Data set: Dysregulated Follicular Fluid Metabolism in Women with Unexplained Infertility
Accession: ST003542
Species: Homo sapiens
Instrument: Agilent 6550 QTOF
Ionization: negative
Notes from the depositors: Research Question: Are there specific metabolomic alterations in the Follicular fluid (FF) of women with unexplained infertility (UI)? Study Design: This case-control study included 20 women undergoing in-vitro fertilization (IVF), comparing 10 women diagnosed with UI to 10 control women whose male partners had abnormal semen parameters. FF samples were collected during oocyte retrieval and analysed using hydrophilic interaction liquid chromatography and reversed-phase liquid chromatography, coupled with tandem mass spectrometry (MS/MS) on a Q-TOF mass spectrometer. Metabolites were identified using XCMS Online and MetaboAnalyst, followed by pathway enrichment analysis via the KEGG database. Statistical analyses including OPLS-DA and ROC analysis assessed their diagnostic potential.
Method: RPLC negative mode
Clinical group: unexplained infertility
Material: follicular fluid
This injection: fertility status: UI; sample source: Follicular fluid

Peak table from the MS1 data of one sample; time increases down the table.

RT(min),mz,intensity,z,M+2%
3.40,326.9878,4.6e2,-,-
3.40,432.0437,4.5e2,-,-
3.40,281.2439,4.1e2,-,-
3.40,370.9869,3.1e2,-,-
3.44,208.9298,1.3e3,-,-
3.44,204.9801,7.6e2,-,-
3.44,218.9250,7.5e2,-,-
3.44,176.9138,4.6e2,-,-
3.44,258.9876,4.6e2,-,-
3.48,186.0511,3.8e3,-,-
3.48,270.9044,1.4e3,-,-
3.48,150.8572,1.1e3,-,-
3.48,158.8887,9.6e2,-,-
3.48,232.9803,5.6e2,-,-
3.48,167.0163,5.2e2,-,-
3.48,198.9957,4.5e2,-,-
3.50,203.7942,1.4e3,-,-
3.50,200.9167,1.1e3,-,-
3.50,254.9828,7.6e2,-,-
3.50,208.8989,7.5e2,-,-
3.50,339.0014,5.8e2,-,-
3.50,304.9811,4.5e2,-,-
3.50,128.9932,4.2e2,-,-
3.50,256.9500,4.1e2,-,-
3.50,148.9444,4.0e2,-,-
3.50,294.9832,3.8e2,-,-
3.50,229.8683,3.7e2,-,-
3.52,406.8949,1.1e3,-,-
3.52,242.0736,3.9e2,-,-
3.52,120.9329,3.9e2,-,-
3.52,328.9871,3.0e2,-,-
3.55,224.9919,5.4e2,-,-
3.55,203.8283,3.7e2,-,-
3.55,175.8337,3.1e2,-,-
3.57,230.9505,6.6e2,-,-
3.57,276.9271,3.4e2,-,-
3.59,250.8985,6.7e2,-,-
3.59,281.1008,5.0e2,-,-
3.59,272.9008,4.5e2,-,-
3.59,202.9155,3.6e2,-,-
3.60,187.0546,6.0e2,-,-
3.60,186.9944,5.9e2,-,-
3.60,210.9273,5.6e2,-,-
3.60,366.9993,3.6e2,-,-
3.60,202.9575,3.5e2,-,-
3.60,174.9976,3.1e2,-,-
3.64,258.9155,1.4e3,-,-
3.64,266.9826,7.1e2,-,-
3.64,210.9442,6.4e2,-,-
3.64,284.9955,5.3e2,-,-
3.64,246.9230,4.4e2,-,-
3.64,176.9930,3.5e2,-,-
3.68,131.8860,8.4e2,-,-
3.68,202.7983,5.1e2,-,-
3.68,264.9853,5.0e2,-,-
3.68,265.0061,4.9e2,-,-
3.68,257.9180,4.1e2,-,-
3.70,308.9881,3.7e2,-,-
3.70,324.9896,3.7e2,-,-
3.70,130.9631,3.3e2,-,-
3.70,234.9969,3.3e2,-,-
3.70,167.0134,3.1e2,-,-
3.71,230.9826,1.0e3,-,-
3.71,236.9896,6.2e2,-,-
3.71,228.9558,5.7e2,-,-
3.71,208.8412,5.0e2,-,-
3.71,210.8386,4.6e2,-,-
3.71,216.9189,4.5e2,-,-
3.71,267.8417,3.1e2,-,-
3.73,346.8813,6.6e2,-,-
3.73,410.0475,5.2e2,-,-
3.73,276.9858,5.1e2,-,-
3.73,326.9839,4.9e2,-,-
3.73,196.9796,4.4e2,-,-
3.75,244.9844,5.9e2,-,-
3.75,229.0051,4.5e2,-,-
3.76,218.9280,5.9e2,-,-
3.76,254.9314,4.4e2,-,-
3.76,388.9996,3.8e2,-,-
3.78,252.9374,5.9e2,-,-
3.78,120.9345,3.3e2,-,-
3.80,264.9873,8.8e2,-,-
3.80,300.9834,7.1e2,-,-
3.80,154.9884,7.1e2,-,-
3.80,261.8077,7.0e2,-,-
3.80,276.9891,6.8e2,-,-
3.80,214.9904,5.9e2,-,-
3.80,390.9886,5.2e2,-,-
3.80,202.8234,4.7e2,-,-
3.80,148.9448,4.6e2,-,-
3.80,398.9986,4.4e2,-,-
3.80,114.9279,4.1e2,-,-
3.80,180.8543,4.1e2,-,-
3.80,356.9133,3.5e2,-,-
3.80,272.7922,3.4e2,-,-
3.83,174.9191,1.1e3,-,-
3.83,232.9258,8.0e2,-,-
3.83,279.8521,5.8e2,-,-
3.83,157.0835,5.4e2,-,-
3.83,221.1148,4.7e2,-,-
